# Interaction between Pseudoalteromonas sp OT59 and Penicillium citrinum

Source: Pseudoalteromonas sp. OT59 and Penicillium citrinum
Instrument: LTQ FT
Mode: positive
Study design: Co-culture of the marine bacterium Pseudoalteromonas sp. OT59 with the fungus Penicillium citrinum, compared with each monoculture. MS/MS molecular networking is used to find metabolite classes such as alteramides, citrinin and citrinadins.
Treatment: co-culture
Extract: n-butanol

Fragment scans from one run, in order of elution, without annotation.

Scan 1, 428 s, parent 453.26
323.346 ... 33
373.155 ... 24
381.300 ... 26
393.111 ... 39
394.435 ... 31
395.255 ... 35
409.307 ... 26
415.057 ... 27
416.474 ... 27
417.162 ... 66
421.334 ... 72
434.398 ... 58
435.405 ... 100
443.515 ... 37

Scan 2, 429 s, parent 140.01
56.891 ... 43
74.009 ... 3
83.961 ... 4
96.061 ... 76
101.938 ... 18
121.894 ... 100
123.888 ... 6
126.089 ... 15
128.082 ... 6
131.994 ... 8
133.977 ... 19

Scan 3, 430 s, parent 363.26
231.121 ... 13
243.247 ... 12
261.142 ... 15
295.089 ... 11
303.105 ... 13
305.156 ... 100
306.204 ... 10
317.319 ... 28
319.290 ... 12
327.036 ... 28
335.348 ... 16
344.308 ... 16
345.210 ... 46
359.397 ... 12

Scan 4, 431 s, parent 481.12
364.828 ... 60
401.449 ... 26
407.332 ... 25
420.754 ... 35
422.896 ... 100
431.330 ... 21
435.307 ... 29
437.321 ... 30
443.316 ... 22
444.239 ... 40
445.268 ... 41
449.331 ... 57
462.362 ... 88
463.337 ... 74

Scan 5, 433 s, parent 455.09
319.352 ... 27
339.010 ... 23
351.239 ... 20
397.138 ... 27
399.357 ... 23
410.303 ... 27
411.259 ... 57
416.878 ... 25
418.407 ... 32
419.172 ... 61
426.292 ... 20
436.394 ... 92
437.289 ... 100
445.423 ... 21

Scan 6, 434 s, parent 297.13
164.113 ... 36
223.160 ... 26
238.133 ... 27
239.113 ... 40
250.259 ... 45
251.166 ... 68
253.246 ... 39
261.027 ... 56
268.258 ... 39
269.112 ... 50
271.169 ... 36
278.177 ... 45
279.192 ... 100
288.028 ... 62

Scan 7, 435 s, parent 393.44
114.106 ... 20
261.255 ... 7
278.309 ... 58
332.303 ... 31
333.258 ... 20
347.370 ... 13
350.353 ... 16
357.077 ... 34
358.269 ... 33
364.316 ... 77
365.338 ... 17
374.656 ... 19
375.281 ... 100
376.380 ... 18

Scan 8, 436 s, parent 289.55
106.073 ... 10
108.096 ... 9
146.156 ... 15
241.092 ... 11
243.094 ... 34
245.092 ... 100
246.115 ... 12
252.989 ... 46
261.055 ... 39
261.803 ... 46
263.234 ... 82
271.200 ... 45
272.266 ... 13
279.989 ... 13

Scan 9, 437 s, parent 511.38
430.471 ... 8
446.457 ... 8
451.398 ... 9
452.518 ... 6
453.226 ... 8
464.509 ... 10
465.419 ... 8
466.405 ... 12
474.522 ... 13
475.206 ... 13
479.445 ... 8
482.384 ... 12
492.402 ... 100
493.484 ... 63

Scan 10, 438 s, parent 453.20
323.275 ... 54
381.359 ... 36
393.304 ... 18
394.411 ... 48
395.315 ... 38
407.252 ... 19
409.336 ... 28
415.079 ... 20
417.151 ... 49
421.267 ... 66
424.459 ... 20
434.406 ... 76
435.332 ... 100
444.202 ... 19

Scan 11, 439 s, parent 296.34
136.055 ... 23
143.077 ... 22
164.125 ... 38
194.131 ... 25
222.132 ... 19
238.152 ... 22
239.170 ... 28
248.178 ... 34
250.183 ... 64
252.257 ... 100
266.210 ... 14
268.085 ... 47
278.146 ... 74
287.050 ... 16

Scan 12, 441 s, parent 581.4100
421.401 ... 10
431.408 ... 45
448.768 ... 12
449.376 ... 100
462.727 ... 10
464.716 ... 18
522.704 ... 43
523.605 ... 10
534.455 ... 15
536.369 ... 16
544.531 ... 27
545.448 ... 13
562.455 ... 49
563.534 ... 23

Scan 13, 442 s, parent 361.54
192.864 ... 28
239.233 ... 16
300.964 ... 17
302.957 ... 30
304.209 ... 15
305.259 ... 12
315.173 ... 62
316.304 ... 7
317.323 ... 14
319.047 ... 9
324.981 ... 37
333.100 ... 32
343.103 ... 100
344.224 ... 18

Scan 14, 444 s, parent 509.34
392.693 ... 32
429.450 ... 27
449.073 ... 25
450.687 ... 26
451.378 ... 35
463.288 ... 32
470.924 ... 22
472.373 ... 34
473.127 ... 56
481.332 ... 30
490.393 ... 100
491.323 ... 92
492.374 ... 23
499.698 ... 29

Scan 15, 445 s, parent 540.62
229.139 ... 11
316.225 ... 16
424.710 ... 16
476.283 ... 4
480.524 ... 9
481.446 ... 41
496.187 ... 9
503.084 ... 6
504.296 ... 24
510.338 ... 4
521.574 ... 65
522.401 ... 100
523.538 ... 4
530.718 ... 6

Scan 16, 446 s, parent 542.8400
295.182 ... 23
424.865 ... 22
426.706 ... 60
484.137 ... 20
484.928 ... 55
496.596 ... 20
499.427 ... 22
506.221 ... 38
507.072 ... 25
523.765 ... 29
524.437 ... 100
525.045 ... 20
525.659 ... 19
533.140 ... 38

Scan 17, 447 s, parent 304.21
122.037 ... 31
205.248 ... 26
212.191 ... 21
219.186 ... 19
233.251 ... 26
244.172 ... 30
245.176 ... 52
259.281 ... 20
266.165 ... 19
268.173 ... 28
285.275 ... 29
286.222 ... 100
287.261 ... 82
299.302 ... 25

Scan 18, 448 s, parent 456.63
286.341 ... 26
302.227 ... 21
325.260 ... 19
398.113 ... 33
399.128 ... 28
411.361 ... 22
412.357 ... 35
419.156 ... 24
420.117 ... 41
421.213 ... 21
438.256 ... 100
439.341 ... 42
447.186 ... 36
448.009 ... 19

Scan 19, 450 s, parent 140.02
56.922 ... 31
73.889 ... 5
75.081 ... 11
83.891 ... 16
95.996 ... 71
99.878 ... 9
107.034 ... 4
109.021 ... 8
110.012 ... 20
110.874 ... 5
119.087 ... 19
122.092 ... 100
123.157 ... 9

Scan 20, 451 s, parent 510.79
424.756 ... 7
430.514 ... 7
446.498 ... 7
448.534 ... 5
452.312 ... 8
453.226 ... 6
464.427 ... 6
466.488 ... 10
474.228 ... 14
475.134 ... 7
482.402 ... 6
492.384 ... 100
493.482 ... 34
500.876 ... 4

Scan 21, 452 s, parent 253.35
166.183 ... 8
207.149 ... 35
209.156 ... 5
211.138 ... 7
221.012 ... 13
222.208 ... 6
223.112 ... 8
225.060 ... 18
233.228 ... 7
235.086 ... 100
236.222 ... 6
238.079 ... 42
239.171 ... 6
244.066 ... 47

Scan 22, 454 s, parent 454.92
319.351 ... 22
324.391 ... 21
395.056 ... 22
397.088 ... 24
399.410 ... 19
410.228 ... 27
411.223 ... 52
416.890 ... 38
418.147 ... 31
419.200 ... 68
422.405 ... 22
436.348 ... 100
437.296 ... 77
445.506 ... 20

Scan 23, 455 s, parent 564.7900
293.335 ... 23
309.268 ... 20
325.184 ... 21
433.371 ... 40
448.928 ... 21
505.732 ... 22
506.846 ... 36
518.543 ... 20
520.362 ... 23
526.339 ... 100
528.491 ... 43
545.776 ... 20
546.526 ... 84
555.183 ... 29

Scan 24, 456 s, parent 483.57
361.157 ... 5
365.097 ... 5
366.755 ... 7
424.766 ... 5
433.380 ... 73
434.447 ... 29
437.393 ... 6
447.147 ... 10
451.418 ... 100
452.419 ... 41
464.795 ... 6
465.444 ... 8

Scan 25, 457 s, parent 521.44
184.131 ... 37
403.171 ... 13
404.814 ... 19
457.164 ... 15
462.955 ... 26
474.415 ... 16
475.296 ... 11
477.447 ... 12
483.153 ... 11
484.366 ... 15
485.147 ... 29
502.457 ... 100
503.372 ... 46
507.521 ... 16

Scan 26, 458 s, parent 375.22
255.071 ... 19
256.813 ... 91
258.867 ... 55
314.917 ... 43
317.033 ... 58
318.276 ... 28
329.303 ... 22
336.961 ... 99
338.321 ... 21
339.194 ... 100
345.878 ... 24
347.122 ... 20
356.217 ... 36
357.157 ... 55

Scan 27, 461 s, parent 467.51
350.795 ... 6
409.203 ... 12
417.413 ... 12
421.344 ... 4
423.292 ... 3
429.196 ... 3
431.155 ... 16
435.430 ... 100
436.395 ... 25
439.407 ... 4
449.395 ... 20

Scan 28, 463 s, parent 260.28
129.129 ... 100
147.072 ... 24
171.122 ... 14
180.137 ... 12
199.103 ... 19
214.054 ... 25
216.178 ... 34
217.201 ... 15
222.129 ... 29
224.113 ... 30
232.241 ... 15
238.272 ... 12
242.137 ... 85
243.229 ... 65

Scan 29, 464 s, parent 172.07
104.046 ... 8
116.026 ... 7
125.932 ... 12
127.921 ... 6
130.109 ... 13
136.149 ... 3
141.010 ... 38
143.990 ... 20
144.935 ... 5
154.091 ... 30
155.075 ... 5
156.981 ... 4
163.022 ... 100

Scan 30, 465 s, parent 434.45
323.313 ... 24
361.311 ... 30
375.433 ... 100
376.395 ... 60
377.224 ... 49
390.414 ... 36
398.144 ... 35
405.114 ... 28
406.319 ... 31
415.412 ... 61
416.318 ... 72
417.170 ... 43
425.052 ... 35
425.985 ... 26

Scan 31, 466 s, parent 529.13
382.319 ... 25
410.721 ... 28
468.320 ... 24
469.233 ... 29
471.374 ... 25
482.233 ... 26
485.463 ... 31
491.170 ... 30
492.236 ... 44
493.117 ... 100
501.375 ... 53
510.351 ... 83
511.469 ... 58
519.703 ... 31

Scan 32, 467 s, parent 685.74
429.148 ... 19
504.461 ... 19
562.331 ... 16
566.750 ... 21
568.971 ... 23
626.563 ... 27
627.515 ... 41
639.443 ... 25
641.470 ... 17
647.197 ... 26
648.123 ... 15
649.134 ... 100
666.607 ... 69
667.463 ... 40

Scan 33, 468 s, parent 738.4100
457.441 ... 66
474.820 ... 28
513.458 ... 63
530.940 ... 43
554.363 ... 39
555.388 ... 70
621.854 ... 30
622.562 ... 29
679.422 ... 51
701.444 ... 92
709.463 ... 34
719.444 ... 100
720.548 ... 59
728.152 ... 35

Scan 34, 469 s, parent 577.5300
389.278 ... 11
431.361 ... 100
432.290 ... 12
460.778 ... 31
516.724 ... 15
519.086 ... 20
530.685 ... 13
531.389 ... 47
533.337 ... 10
540.314 ... 16
541.085 ... 21
558.471 ... 74
559.382 ... 35
567.456 ... 13

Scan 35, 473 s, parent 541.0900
228.974 ... 7
316.236 ... 9
422.788 ... 13
424.743 ... 25
480.713 ... 8
481.545 ... 8
482.716 ... 41
496.398 ... 4
500.192 ... 4
504.336 ... 11
505.199 ... 5
512.518 ... 4
522.381 ... 100
523.410 ... 10

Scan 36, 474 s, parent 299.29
207.039 ... 53
211.167 ... 41
225.157 ... 39
243.111 ... 13
246.986 ... 12
253.118 ... 80
254.974 ... 40
261.093 ... 17
263.066 ... 100
267.135 ... 15
271.040 ... 95
281.037 ... 73
282.290 ... 14
289.913 ... 50

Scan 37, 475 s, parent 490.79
372.993 ... 5
375.012 ... 6
414.665 ... 5
415.448 ... 18
419.379 ... 5
430.820 ... 8
432.150 ... 5
433.000 ... 12
436.494 ... 6
444.093 ... 6
454.409 ... 21
472.384 ... 100
473.275 ... 11
481.327 ... 5

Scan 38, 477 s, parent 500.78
379.299 ... 38
382.855 ... 38
384.060 ... 27
384.904 ... 54
441.480 ... 27
442.940 ... 64
454.298 ... 36
457.323 ... 82
464.338 ... 94
469.384 ... 34
472.282 ... 29
482.364 ... 100
483.364 ... 60
491.126 ... 36

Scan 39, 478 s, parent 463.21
308.985 ... 21
337.419 ... 52
365.242 ... 49
404.923 ... 44
417.299 ... 25
418.318 ... 27
419.298 ... 21
425.215 ... 26
426.154 ... 31
427.083 ... 56
431.437 ... 25
444.450 ... 100
445.371 ... 50
453.658 ... 28

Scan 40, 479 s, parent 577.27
431.446 ... 100
458.853 ... 15
460.659 ... 29
516.819 ... 16
518.670 ... 32
530.539 ... 14
531.482 ... 31
532.401 ... 13
533.362 ... 15
540.155 ... 28
541.120 ... 16
558.396 ... 97
559.389 ... 41
567.716 ... 25

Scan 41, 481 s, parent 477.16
221.200 ... 28
361.055 ... 19
415.308 ... 20
416.430 ... 18
417.195 ... 21
418.810 ... 100
431.195 ... 19
432.213 ... 14
433.263 ... 31
440.302 ... 18
441.141 ... 30
458.382 ... 67
459.328 ... 36
467.496 ... 23

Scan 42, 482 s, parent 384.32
185.057 ... 25
309.367 ... 33
323.392 ... 36
324.082 ... 50
324.976 ... 55
325.934 ... 57
327.048 ... 60
337.367 ... 24
338.176 ... 43
348.298 ... 77
355.333 ... 30
366.319 ... 100
374.680 ... 41
375.661 ... 24

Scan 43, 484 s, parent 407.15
295.315 ... 24
348.329 ... 14
349.322 ... 70
357.860 ... 13
360.447 ... 100
361.336 ... 20
363.310 ... 18
370.167 ... 22
371.117 ... 28
378.133 ... 59
379.269 ... 15
388.394 ... 51
389.265 ... 27
398.110 ... 15

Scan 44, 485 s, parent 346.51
252.935 ... 53
288.158 ... 44
289.134 ... 88
290.029 ... 83
291.176 ... 48
300.077 ... 47
301.156 ... 45
310.267 ... 49
311.259 ... 63
319.173 ... 43
326.858 ... 44
328.208 ... 100
329.292 ... 81
336.975 ... 41

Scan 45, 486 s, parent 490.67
372.943 ... 5
374.714 ... 10
414.474 ... 5
415.439 ... 19
419.309 ... 6
429.956 ... 4
430.919 ... 4
432.253 ... 9
432.996 ... 10
436.382 ... 6
453.665 ... 4
454.365 ... 20
472.356 ... 100
473.217 ... 7

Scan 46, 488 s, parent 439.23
303.227 ... 26
319.375 ... 33
323.055 ... 33
378.931 ... 28
381.006 ... 45
383.231 ... 47
391.225 ... 21
392.419 ... 20
394.454 ... 28
395.302 ... 31
402.488 ... 29
403.119 ... 100
420.367 ... 35
421.084 ... 100

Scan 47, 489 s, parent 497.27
365.364 ... 28
378.770 ... 33
380.974 ... 74
417.165 ... 26
436.741 ... 28
438.448 ... 47
439.053 ... 65
451.426 ... 29
459.090 ... 25
460.369 ... 31
461.148 ... 65
465.317 ... 35
478.383 ... 100
479.366 ... 87

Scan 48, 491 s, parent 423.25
306.833 ... 39
319.372 ... 23
363.198 ... 24
364.944 ... 100
366.022 ... 12
367.266 ... 9
377.389 ... 14
379.291 ... 19
387.057 ... 49
392.675 ... 9
393.463 ... 13
394.132 ... 33
397.121 ... 14
405.364 ... 47

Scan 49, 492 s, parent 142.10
96.006 ... 3
102.027 ... 5
110.953 ... 44
114.102 ... 3
115.112 ... 21
118.013 ... 3
119.925 ... 11
124.072 ... 13
127.045 ... 3
132.989 ... 100

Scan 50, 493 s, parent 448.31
303.244 ... 18
321.100 ... 16
325.371 ... 15
349.204 ... 11
361.349 ... 11
390.158 ... 12
403.444 ... 54
411.315 ... 11
412.115 ... 15
417.306 ... 30
419.460 ... 14
420.362 ... 18
429.437 ... 100
430.392 ... 48

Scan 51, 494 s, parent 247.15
172.912 ... 11
183.014 ... 11
188.900 ... 31
191.031 ... 11
201.181 ... 81
202.892 ... 32
205.040 ... 10
209.028 ... 20
211.030 ... 20
217.155 ... 12
219.114 ... 48
224.979 ... 17
229.130 ... 100
237.854 ... 55

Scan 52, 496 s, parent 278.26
220.145 ... 14
221.059 ... 6
232.222 ... 13
234.053 ... 16
236.147 ... 100
237.210 ... 8
242.059 ... 25
242.946 ... 7
250.222 ... 19
260.070 ... 32
261.146 ... 10
262.250 ... 6
263.089 ... 12
264.263 ... 16

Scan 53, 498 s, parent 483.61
364.965 ... 4
366.827 ... 9
424.806 ... 8
433.431 ... 68
434.419 ... 23
447.202 ... 4
451.474 ... 100
452.464 ... 31
464.483 ... 4
465.398 ... 8

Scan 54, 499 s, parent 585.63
414.253 ... 30
466.921 ... 22
468.918 ... 24
471.360 ... 27
526.641 ... 84
527.570 ... 22
541.605 ... 32
547.497 ... 37
548.537 ... 100
549.417 ... 19
553.485 ... 23
566.508 ... 59
567.370 ... 40
575.459 ... 16

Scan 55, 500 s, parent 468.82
407.474 ... 18
410.265 ... 20
411.169 ... 32
419.344 ... 22
422.281 ... 16
424.318 ... 14
425.306 ... 11
432.205 ... 41
433.183 ... 48
437.346 ... 100
440.427 ... 12
449.697 ... 16
450.462 ... 81
451.450 ... 42

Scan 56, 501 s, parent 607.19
488.727 ... 26
490.764 ... 42
493.327 ... 19
547.007 ... 18
548.378 ... 36
549.194 ... 51
560.401 ... 84
562.516 ... 29
568.209 ... 18
570.320 ... 54
571.158 ... 35
577.925 ... 35
588.477 ... 100
597.474 ... 15

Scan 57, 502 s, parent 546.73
327.369 ... 100
377.392 ... 22
426.676 ... 5
430.996 ... 9
441.414 ... 5
487.187 ... 8
488.244 ... 8
489.518 ... 5
502.362 ... 6
510.329 ... 12
516.627 ... 6
528.419 ... 17
529.174 ... 5
537.097 ... 5

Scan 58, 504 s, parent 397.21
231.141 ... 14
304.311 ... 13
338.962 ... 20
350.432 ... 12
351.289 ... 14
352.284 ... 45
353.245 ... 24
358.994 ... 27
361.272 ... 38
369.193 ... 11
377.039 ... 13
378.244 ... 100
379.284 ... 40
387.742 ... 25

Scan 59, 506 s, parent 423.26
282.696 ... 9
301.274 ... 10
306.955 ... 24
322.111 ... 12
349.236 ... 10
364.984 ... 70
376.684 ... 100
378.755 ... 16
385.147 ... 11
387.180 ... 30
393.361 ... 16
394.077 ... 23
395.342 ... 15
405.336 ... 14

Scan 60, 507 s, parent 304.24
122.078 ... 44
205.153 ... 36
233.239 ... 30
244.248 ... 28
245.238 ... 60
247.208 ... 56
248.197 ... 26
258.212 ... 27
259.212 ... 24
268.085 ... 24
286.351 ... 93
287.259 ... 100
295.290 ... 25
299.219 ... 30

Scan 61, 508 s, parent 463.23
308.679 ... 46
337.304 ... 71
365.272 ... 42
403.138 ... 31
404.998 ... 62
419.299 ... 35
425.317 ... 34
426.463 ... 41
427.243 ... 73
431.440 ... 40
434.938 ... 32
444.322 ... 78
445.307 ... 100
454.047 ... 29

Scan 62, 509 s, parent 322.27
175.163 ... 23
247.004 ... 24
262.136 ... 18
263.271 ... 18
264.220 ... 18
275.234 ... 27
276.123 ... 38
278.136 ... 40
284.174 ... 37
286.142 ... 40
297.175 ... 21
304.275 ... 100
305.374 ... 66
313.076 ... 35

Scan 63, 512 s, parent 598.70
431.363 ... 15
449.412 ... 72
450.453 ... 5
540.752 ... 6
548.546 ... 74
549.588 ... 6
560.376 ... 5
562.252 ... 5
566.460 ... 100
567.580 ... 9
579.817 ... 3
580.511 ... 5

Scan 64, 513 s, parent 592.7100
474.850 ... 32
476.029 ... 58
476.902 ... 74
517.339 ... 37
531.499 ... 29
532.600 ... 36
533.836 ... 47
534.709 ... 100
545.400 ... 75
546.545 ... 36
553.852 ... 27
556.195 ... 71
573.487 ... 79
574.421 ... 77

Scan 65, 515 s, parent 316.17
187.153 ... 7
205.050 ... 6
206.076 ... 11
259.157 ... 7
260.121 ... 7
269.281 ... 15
270.272 ... 19
272.237 ... 18
278.074 ... 7
280.164 ... 31
288.267 ... 7
297.155 ... 28
298.328 ... 100
307.058 ... 23

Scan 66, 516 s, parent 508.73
381.279 ... 22
390.932 ... 20
392.922 ... 24
422.766 ... 37
448.997 ... 18
451.387 ... 41
463.507 ... 18
472.100 ... 34
472.979 ... 18
489.803 ... 31
490.425 ... 100
491.301 ... 36
498.749 ... 16
499.721 ... 17

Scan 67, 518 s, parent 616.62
317.314 ... 100
329.327 ... 89
335.171 ... 24
359.315 ... 19
375.215 ... 26
401.286 ... 17
527.501 ... 15
557.469 ... 31
569.586 ... 27
579.480 ... 58
580.364 ... 28
583.545 ... 15
597.490 ... 42
598.561 ... 23

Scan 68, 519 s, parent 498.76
353.168 ... 15
382.681 ... 21
440.159 ... 15
440.994 ... 13
449.384 ... 79
453.281 ... 13
454.348 ... 9
460.312 ... 9
462.320 ... 25
463.095 ... 14
467.446 ... 100
480.262 ... 39
481.333 ... 12
489.177 ... 14

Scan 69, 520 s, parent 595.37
431.434 ... 19
449.421 ... 76
467.542 ... 28
478.984 ... 30
509.595 ... 28
531.337 ... 26
534.731 ... 17
536.860 ... 42
548.397 ... 100
551.480 ... 17
558.320 ... 22
559.111 ... 19
576.421 ... 40
577.379 ... 18

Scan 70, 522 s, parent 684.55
557.579 ... 37
567.675 ... 53
568.620 ... 33
597.521 ... 66
598.659 ... 38
625.379 ... 58
626.388 ... 32
637.393 ... 40
639.438 ... 55
647.612 ... 94
648.477 ... 33
651.504 ... 48
665.339 ... 100
666.374 ... 67

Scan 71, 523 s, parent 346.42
252.974 ... 24
289.104 ... 34
290.135 ... 100
300.132 ... 32
301.194 ... 32
303.252 ... 25
308.127 ... 28
309.185 ... 43
310.102 ... 23
311.192 ... 47
317.950 ... 27
327.121 ... 20
328.252 ... 56
329.053 ... 45

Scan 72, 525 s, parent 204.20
126.045 ... 6
131.048 ... 6
132.039 ... 7
144.062 ... 19
148.154 ... 18
157.171 ... 12
158.026 ... 100
159.973 ... 63
160.958 ... 69
162.112 ... 8
167.944 ... 16
176.066 ... 90
176.944 ... 74
186.017 ... 55

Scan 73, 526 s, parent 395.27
275.156 ... 11
276.929 ... 12
279.156 ... 10
334.967 ... 13
336.963 ... 23
347.347 ... 10
350.430 ... 10
351.287 ... 56
357.019 ... 24
358.935 ... 69
363.135 ... 12
366.303 ... 18
376.293 ... 41
377.273 ... 100

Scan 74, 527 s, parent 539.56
422.772 ... 7
478.949 ... 4
481.232 ... 25
502.412 ... 9
503.231 ... 4
520.447 ... 100
521.413 ... 21

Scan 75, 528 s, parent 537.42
420.672 ... 19
457.449 ... 18
476.759 ... 20
478.843 ... 41
490.517 ... 21
491.300 ... 18
493.321 ... 19
499.164 ... 19
500.397 ... 30
501.250 ... 43
505.262 ... 18
518.450 ... 100
519.393 ... 79
528.246 ... 33

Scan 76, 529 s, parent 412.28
185.090 ... 20
283.086 ... 19
307.851 ... 24
319.251 ... 49
337.327 ... 100
353.202 ... 21
354.232 ... 28
355.211 ... 60
366.112 ... 19
367.025 ... 24
368.214 ... 47
376.080 ... 70
393.250 ... 59
394.293 ... 72

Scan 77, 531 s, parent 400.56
279.351 ... 27
307.345 ... 24
320.329 ... 66
343.070 ... 20
354.042 ... 24
362.277 ... 29
364.071 ... 100
377.206 ... 42
377.894 ... 21
382.345 ... 71
383.309 ... 26
385.119 ... 32
387.211 ... 22
390.999 ... 58

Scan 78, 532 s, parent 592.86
473.853 ... 22
475.938 ... 34
476.903 ... 45
479.008 ... 23
534.627 ... 68
545.794 ... 35
546.578 ... 23
554.027 ... 20
556.140 ... 58
557.187 ... 28
564.465 ... 24
570.367 ... 27
573.870 ... 42
574.524 ... 100

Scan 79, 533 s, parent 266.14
134.148 ... 7
200.977 ... 4
206.164 ... 8
220.253 ... 4
225.034 ... 5
236.102 ... 4
238.238 ... 7
243.242 ... 6
248.143 ... 100
250.261 ... 3
257.040 ... 27
257.810 ... 5

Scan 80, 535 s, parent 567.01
431.448 ... 32
448.870 ... 30
450.957 ... 26
480.580 ... 25
506.788 ... 25
508.253 ... 39
508.893 ... 38
509.563 ... 20
522.318 ... 27
530.641 ... 33
531.391 ... 45
548.308 ... 100
549.387 ... 33
557.217 ... 62

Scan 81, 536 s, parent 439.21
304.302 ... 31
317.094 ... 35
319.276 ... 85
322.792 ... 20
380.939 ... 32
383.269 ... 21
392.454 ... 40
393.819 ... 37
400.918 ... 20
402.935 ... 52
411.174 ... 24
420.431 ... 71
421.382 ... 100
429.330 ... 29

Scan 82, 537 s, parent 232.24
147.069 ... 24
161.174 ... 19
177.148 ... 44
187.095 ... 19
189.111 ... 24
191.154 ... 42
194.847 ... 21
204.174 ... 41
205.177 ... 61
213.085 ... 36
214.119 ... 69
215.120 ... 100
218.074 ... 79
222.911 ... 20

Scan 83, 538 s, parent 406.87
287.246 ... 18
295.349 ... 41
348.075 ... 45
349.320 ... 100
361.329 ... 21
362.243 ... 23
363.260 ... 17
369.301 ... 19
370.096 ... 31
371.118 ... 32
378.129 ... 78
388.274 ... 83
389.190 ... 25
397.130 ... 22

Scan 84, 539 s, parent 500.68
382.295 ... 28
384.219 ... 50
384.894 ... 44
441.115 ... 38
442.037 ... 34
442.909 ... 76
454.270 ... 34
455.431 ... 29
457.479 ... 37
464.302 ... 67
468.513 ... 31
469.430 ... 43
482.278 ... 100
483.317 ... 39

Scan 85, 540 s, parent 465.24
349.241 ... 24
392.439 ... 21
393.422 ... 50
394.418 ... 20
396.399 ... 29
404.915 ... 20
406.726 ... 44
407.444 ... 21
419.213 ... 100
420.412 ... 37
429.235 ... 27
433.392 ... 33
446.362 ... 30
447.357 ... 46

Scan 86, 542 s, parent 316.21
105.997 ... 34
206.031 ... 9
236.036 ... 13
260.095 ... 9
269.297 ... 10
270.311 ... 17
272.227 ... 18
280.129 ... 30
287.202 ... 15
287.978 ... 11
297.127 ... 18
298.301 ... 100
299.240 ... 19
307.059 ... 16

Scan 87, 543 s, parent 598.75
431.397 ... 20
449.423 ... 81
450.546 ... 22
481.948 ... 6
482.802 ... 6
539.411 ... 6
540.508 ... 19
548.480 ... 86
549.445 ... 38
560.347 ... 7
561.973 ... 7
566.499 ... 100
567.583 ... 35
580.287 ... 22

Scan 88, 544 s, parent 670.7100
552.029 ... 33
552.860 ... 43
554.169 ... 78
555.132 ... 27
610.679 ... 27
611.873 ... 55
612.567 ... 100
613.649 ... 75
623.501 ... 37
633.727 ... 62
634.462 ... 59
651.156 ... 48
651.839 ... 76
652.558 ... 63

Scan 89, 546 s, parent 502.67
319.270 ... 35
380.351 ... 15
443.468 ... 43
458.450 ... 41
464.426 ... 16
466.345 ... 35
467.148 ... 12
471.448 ... 16
472.787 ... 13
474.405 ... 12
483.676 ... 17
484.404 ... 100
485.388 ... 24
493.811 ... 12

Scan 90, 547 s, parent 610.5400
433.320 ... 24
463.440 ... 76
478.430 ... 49
491.986 ... 23
494.990 ... 18
551.783 ... 30
563.457 ... 43
564.449 ... 85
566.528 ... 23
573.690 ... 38
574.587 ... 27
578.510 ... 100
591.417 ... 51
592.428 ... 48

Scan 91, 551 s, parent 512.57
396.341 ... 9
422.459 ... 7
438.316 ... 11
448.889 ... 9
451.449 ... 12
454.358 ... 9
467.442 ... 7
475.392 ... 14
476.280 ... 12
479.501 ... 8
493.457 ... 100
494.442 ... 27
498.500 ... 28
499.120 ... 10
